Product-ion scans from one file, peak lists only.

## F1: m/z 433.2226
383.2226(100),205.0499(54),259.0955(18),231.0644(12),247.0965(12),315.1578(9),191.0338(6),179.0331(6),233.0816(5),327.1592(4)
